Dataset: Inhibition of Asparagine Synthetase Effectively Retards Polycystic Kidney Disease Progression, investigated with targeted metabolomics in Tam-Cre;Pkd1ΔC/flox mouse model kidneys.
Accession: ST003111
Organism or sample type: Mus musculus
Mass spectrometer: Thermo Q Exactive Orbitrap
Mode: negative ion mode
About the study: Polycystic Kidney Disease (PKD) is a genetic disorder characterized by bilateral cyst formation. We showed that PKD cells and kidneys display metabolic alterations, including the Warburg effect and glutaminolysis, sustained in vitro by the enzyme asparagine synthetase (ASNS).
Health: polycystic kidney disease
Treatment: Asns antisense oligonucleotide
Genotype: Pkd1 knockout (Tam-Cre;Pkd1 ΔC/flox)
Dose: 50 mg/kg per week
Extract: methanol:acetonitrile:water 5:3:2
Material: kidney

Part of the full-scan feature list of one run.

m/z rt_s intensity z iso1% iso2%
281.031 38 3.1e5 - - -
302.136 38 3.1e5 - - -
87.045 38 2.8e5 - - -
93.002 38 2.4e5 - - -
437.078 38 2.4e5 - - -
403.098 38 2.3e5 - - -
302.055 38 2.2e5 - - -
359.055 38 2.0e5 - - -
169.018 38 1.9e5 - - -
219.992 38 1.9e5 - - -
439.075 38 1.9e5 - - -
79.957 38 1.9e5 - - -
234.008 38 1.7e5 - - -
282.065 38 1.6e5 - - -
137.892 38 1.5e5 - - -
155.866 38 1.4e5 - - -
197.971 38 1.4e5 - - -
93.021 38 1.3e5 - - -
338.066 38 1.1e5 - - -
217.052 38 1.1e5 - - -
332.146 38 1.0e5 - - -
142.999 38 1.0e5 - - -
172.098 38 9.9e4 - - -
169.062 38 9.7e4 - - -
201.071 38 8.6e4 - - -
100.004 38 6.4e4 - - -
133.051 38 5.9e5 - - -
133.968 38 5.9e5 - - -
135.895 38 5.8e5 - - -
204.088 38 5.2e5 - - -
335.079 38 4.3e5 - - -
111.020 38 4.0e5 - - -
414.063 38 2.6e5 - - -
150.890 38 2.3e5 - - -
288.120 38 2.3e5 - - -
246.098 38 1.9e5 - - -
272.090 38 1.6e5 - - -
221.067 38 1.4e5 - - -
441.105 38 1.4e5 - - -
295.103 38 1.1e5 - - -
192.034 38 9.7e4 - - -
126.905 38 5.6e5 - - -
304.013 38 2.8e5 - - -
260.125 38 2.6e5 - - -
236.060 38 2.6e5 - - -
187.979 38 2.0e5 - - -
110.976 38 1.9e5 - - -
151.007 38 1.3e5 - - -
161.057 38 1.2e5 - - -
251.078 38 1.2e5 - - -
185.999 38 1.1e5 - - -
130.051 39 6.3e5 - - -
664.118 39 4.5e5 - - -
217.119 39 4.3e5 - - -
397.115 39 3.2e5 - - -
203.997 39 2.2e5 - - -
274.141 39 1.9e5 - - -
120.013 39 1.3e5 - - -
359.157 39 1.3e5 - - -
432.088 39 6.6e5 - - -
339.063 39 6.1e5 - - -
196.029 39 5.8e5 - - -
294.069 39 5.8e5 - - -
98.025 39 4.0e5 - - -
471.152 39 3.9e5 - - -
255.981 39 3.3e5 - - -
99.020 39 3.1e5 - - -
68.014 39 3.1e5 - - -
69.009 39 2.8e5 - - -
216.036 39 2.7e5 - - -
354.072 39 1.9e5 - - -
444.073 39 1.7e5 - - -
92.025 39 1.7e5 - - -
321.130 39 1.5e5 - - -
701.191 39 1.4e5 - - -
66.010 39 1.2e5 - - -
107.025 39 7.3e4 - - -
343.078 39 4.0e5 - - -
361.138 39 3.9e5 - - -
331.128 39 3.7e5 - - -
308.081 39 3.4e5 - - -
274.987 39 3.3e5 - - -
382.093 39 3.0e5 1 36 -
254.088 39 2.6e5 - - -
287.125 39 2.4e5 - - -
120.032 39 1.6e5 - - -
287.008 39 1.6e5 - - -
229.083 39 1.3e5 - - -
235.038 39 1.3e5 - - -
221.984 39 1.1e5 - - -
365.157 39 1.0e5 - - -
328.127 39 9.8e4 - - -
115.076 39 8.5e4 - - -
375.154 39 5.6e5 - - -
359.098 39 5.3e5 - - -
99.045 39 4.6e5 - - -
125.007 39 4.6e5 - - -
148.973 39 4.5e5 - - -
790.229 39 4.4e5 - - -
288.018 39 4.4e5 - - -
299.103 39 4.2e5 - - -
345.143 39 4.1e5 - - -
115.051 39 3.7e5 - - -
665.215 39 3.7e5 - - -
711.220 39 3.1e5 - - -
323.146 39 1.8e5 - - -
72.009 39 1.7e5 - - -
256.050 39 1.5e5 - - -
540.162 39 1.5e5 - - -
108.013 39 1.4e5 - - -
125.004 39 1.3e5 - - -
197.046 39 1.2e5 - - -
84.009 39 1.0e5 - - -
317.147 39 9.2e4 - - -
87.020 39 7.1e4 - - -
270.008 40 8.1e5 - - -
305.034 40 5.7e5 - - -
222.044 40 5.6e5 - - -
230.103 40 5.6e5 - - -
220.976 40 5.5e5 - - -
131.083 40 5.3e5 - - -
313.057 40 5.1e5 - - -
121.030 40 4.9e5 - - -
480.139 40 4.6e5 - - -
127.051 40 3.8e5 - - -
201.088 40 3.3e5 - - -
113.036 40 3.1e5 - - -
177.077 40 2.9e5 - - -
206.049 40 2.7e5 - - -
264.109 40 2.2e5 - - -
86.025 40 2.1e5 - - -
109.041 40 1.9e5 - - -
437.040 40 1.5e5 - - -
725.236 40 1.3e5 - - -
152.035 40 1.1e5 - - -
306.086 40 7.5e5 - - -
113.024 40 7.5e5 - - -
71.014 40 6.9e5 - - -
563.183 40 5.6e5 - - -
143.035 40 5.2e5 - - -
164.039 40 4.7e5 - - -
268.104 40 4.2e5 - - -
155.046 40 4.1e5 - - -
278.070 40 2.9e5 - - -
415.146 40 2.5e5 - - -
171.103 40 1.9e5 - - -
234.976 40 1.3e5 - - -
309.119 40 9.8e4 - - -
236.971 40 7.5e4 - - -
206.010 40 7.6e5 - - -
269.088 40 7.2e5 - - -
466.124 40 6.7e5 - - -
401.130 40 6.6e5 - - -
307.151 40 6.5e5 - - -
197.067 40 5.6e5 - - -
271.103 40 4.6e5 - - -
503.162 40 3.7e5 - - -
227.077 40 3.0e5 - - -
162.077 40 2.5e5 - - -
91.004 40 2.2e5 - - -
227.065 40 2.2e5 - - -
191.093 40 1.3e5 - - -
222.050 40 6.6e5 - - -
203.104 40 6.3e5 - - -
236.078 40 3.6e5 - - -
165.076 41 7.0e5 - - -
143.046 41 3.6e5 - - -
167.046 41 3.4e5 - - -
236.065 41 2.6e5 - - -
211.082 41 1.8e5 - - -
137.036 41 7.8e5 - - -
248.960 41 7.5e5 - - -
381.050 41 7.2e5 - - -
129.056 41 7.2e5 - - -
121.030 41 7.1e5 - - -
201.113 41 6.7e5 - - -
248.054 41 6.6e5 - - -
363.018 41 6.5e5 - - -
215.092 41 6.5e5 - - -
443.167 41 6.4e5 - - -
334.133 41 6.2e5 - - -
353.034 41 6.1e5 - - -
241.108 41 6.0e5 - - -
113.989 41 6.0e5 - - -
424.038 41 5.8e5 - - -
193.062 41 5.6e5 - - -
404.193 41 5.5e5 - - -
162.023 41 5.4e5 - - -
168.078 41 5.3e5 - - -
202.120 41 5.3e5 - - -
289.166 41 5.1e5 - - -
175.025 41 4.7e5 - - -
259.130 41 4.6e5 - - -
219.124 41 4.5e5 - - -
161.082 41 4.5e5 - - -
115.040 41 4.5e5 - - -
79.957 41 4.4e5 - - -
261.134 41 4.3e5 - - -
85.030 41 4.2e5 - - -
237.124 41 4.2e5 - - -
213.034 41 4.2e5 - - -
311.050 41 4.1e5 - - -
159.066 41 4.1e5 - - -
128.072 41 4.0e5 - - -
156.067 41 3.9e5 - - -
186.077 41 3.8e5 - - -
219.014 41 3.6e5 - - -
203.092 41 3.5e5 - - -
358.114 41 3.5e5 - - -
259.119 41 3.4e5 - - -
171.066 41 2.7e5 - - -
145.051 41 2.2e5 - - -
100.040 41 1.8e5 - - -
257.103 41 1.5e5 - - -
294.094 41 7.9e5 - - -
401.182 41 7.6e5 - - -
294.005 41 7.6e5 - - -
365.085 41 7.5e5 - - -
266.062 41 7.2e5 - - -
230.047 41 6.8e5 - - -
205.035 41 6.6e5 - - -
262.070 41 6.2e5 - - -
131.091 41 5.8e5 - - -
202.072 41 5.6e5 - - -
216.031 41 5.5e5 - - -
385.187 41 5.5e5 - - -
311.135 41 5.2e5 - - -
376.097 41 4.9e5 - - -
274.070 41 4.9e5 - - -
424.060 41 4.7e5 - - -
379.101 41 4.7e5 - - -
284.099 41 4.3e5 - - -
112.988 41 3.8e5 - - -
348.065 41 3.6e5 - - -
151.040 41 3.2e5 - - -
334.050 41 3.1e5 - - -
430.068 41 3.0e5 - - -
201.124 41 3.0e5 - - -
134.047 41 2.9e5 - - -
280.104 41 2.7e5 - - -
166.051 41 2.0e5 - - -
324.073 41 1.7e5 - - -
567.052 41 1.6e5 - - -
272.054 41 1.5e5 - - -
130.944 41 2.6e5 - - -
314.062 41 1.7e5 - - -
672.991 42 7.3e5 - - -
145.098 42 6.4e5 - - -
590.989 42 5.7e5 - - -
783.026 42 5.3e5 - - -
769.010 42 4.6e5 - - -
143.021 42 4.0e5 - - -
494.969 42 3.6e5 - - -
340.126 42 3.3e5 - - -
100.934 42 3.3e5 - - -
377.092 42 2.9e5 - - -
851.013 42 2.1e5 - - -
459.095 42 1.8e5 - - -
396.065 42 1.7e5 - - -
410.081 42 1.6e5 - - -
170.043 42 1.4e5 - - -
784.984 42 4.6e5 - - -
688.965 42 4.4e5 - - -
866.987 42 2.6e5 - - -
412.967 42 2.5e5 - - -
330.964 42 2.3e5 - - -
510.944 42 2.2e5 - - -
674.949 42 1.9e5 - - -
592.947 42 1.9e5 - - -
113.036 42 1.2e5 - - -
628.965 42 9.4e4 - - -
702.981 42 8.1e5 1 17 11
524.959 42 7.8e5 - - -
606.963 42 6.6e5 - - -
442.956 42 5.1e5 - - -
799.000 42 4.4e5 - - -
568.010 42 3.9e5 - - -
210.008 42 2.1e5 - - -
881.003 42 2.1e5 - - -
554.988 42 1.7e5 - - -
852.972 42 1.6e5 - - -
584.979 42 1.3e5 - - -
323.001 42 1.1e5 - - -
541.098 42 9.9e4 - - -
70.555 42 8.3e4 - - -
213.086 43 7.6e5 - - -
360.953 43 4.3e5 - - -
813.015 43 2.5e5 1 30 -
770.969 43 2.5e5 - - -
391.107 43 2.2e5 - - -
882.960 43 2.1e5 - - -
828.989 43 1.8e5 - - -
213.049 43 1.3e5 - - -
964.965 43 1.2e5 - - -
690.923 43 1.1e5 - - -
571.088 43 7.3e4 - - -
101.061 43 6.9e4 - - -
731.012 43 6.3e5 1 26 19
718.955 43 5.0e5 1 22 21
622.936 43 3.0e5 - - -
748.944 43 2.7e5 - - -
800.958 43 2.6e5 - - -
97.041 43 2.0e5 - - -
786.943 43 1.7e5 - - -
87.009 43 1.0e5 - - -
750.943 43 9.8e4 - - -
772.926 43 8.8e4 - - -
526.918 43 8.2e4 - - -
227.101 43 7.6e5 - - -
732.971 43 6.8e5 1 20 17
664.983 43 6.5e5 1 20 -
554.949 43 6.5e5 - - -
636.952 43 5.8e5 1 19 20
472.946 43 5.7e5 - - -
279.092 43 5.6e5 - - -
390.943 43 4.7e5 - - -
746.986 43 4.6e5 1 34 17
704.939 43 3.9e5 - - -
540.933 43 3.7e5 - - -
584.939 43 3.4e5 - - -
635.997 43 3.4e5 1 53 -
814.974 43 3.0e5 - - -
652.926 43 2.9e5 - - -
680.957 43 2.8e5 - - -
598.954 43 2.6e5 - - -
458.930 43 2.3e5 - - -
734.929 43 2.1e5 - - -
830.948 43 2.0e5 - - -
896.976 43 1.9e5 - - -
309.104 43 1.9e5 - - -
556.947 43 1.8e5 - - -
569.008 43 1.6e5 - - -
420.972 43 1.6e5 - - -
800.003 43 1.4e5 - - -
419.020 43 1.3e5 - - -
822.961 43 1.3e5 - - -
556.907 43 1.1e5 - - -
199.070 43 1.1e5 - - -
474.943 43 1.0e5 - - -
630.924 43 1.0e5 - - -
608.921 43 1.0e5 - - -
586.937 43 9.1e4 - - -
668.940 43 9.0e4 - - -
884.919 43 8.8e4 - - -
407.081 43 8.5e4 - - -
906.922 43 8.3e4 - - -
639.075 43 8.3e4 - - -
750.903 43 8.0e4 - - -
295.089 43 2.1e5 - - -
762.960 43 1.8e5 - - -
816.932 43 1.4e5 - - -
898.934 43 1.2e5 - - -
868.945 43 1.2e5 - - -
656.996 43 6.8e4 - - -
666.942 44 3.2e5 - - -
434.948 44 1.4e5 - - -
570.963 44 1.3e5 - - -
428.940 44 1.3e5 - - -
488.920 44 1.2e5 - - -
844.963 44 9.1e4 - - -
214.089 44 6.8e4 - - -
638.910 44 1.3e5 - - -
555.952 44 1.2e5 - - -
243.075 44 9.6e4 - - -
281.073 44 6.7e4 - - -
141.021 44 2.8e5 - - -
322.047 44 1.0e5 - - -
131.083 44 1.7e5 - - -
420.932 44 1.5e5 - - -
120.032 44 1.3e5 - - -
109.041 44 1.0e5 - - -
201.024 44 1.0e5 - - -
173.104 45 8.1e5 - - -
510.980 45 2.4e5 - - -
233.087 45 1.3e5 - - -
808.945 45 9.3e4 - - -
146.102 45 8.4e4 - - -
111.009 45 6.6e4 - - -
278.950 45 2.7e5 - - -
346.937 45 1.0e5 - - -
641.091 45 7.4e4 - - -
111.020 45 2.4e5 - - -
502.936 45 2.2e5 - - -
262.070 45 1.1e5 - - -
840.893 45 1.1e5 - - -
135.031 45 9.5e4 - - -
890.948 45 7.6e4 - - -
654.924 45 6.9e4 - - -
336.971 46 5.1e5 - - -
241.092 46 2.7e5 - - -
674.929 46 2.3e5 - - -
414.961 46 2.1e5 - - -
230.047 46 2.1e5 - - -
740.958 46 1.9e5 - - -
480.933 46 1.5e5 - - -
824.919 46 1.5e5 - - -
720.913 46 1.2e5 - - -
524.939 46 1.2e5 - - -
464.959 46 9.5e4 - - -
248.054 46 9.1e4 - - -
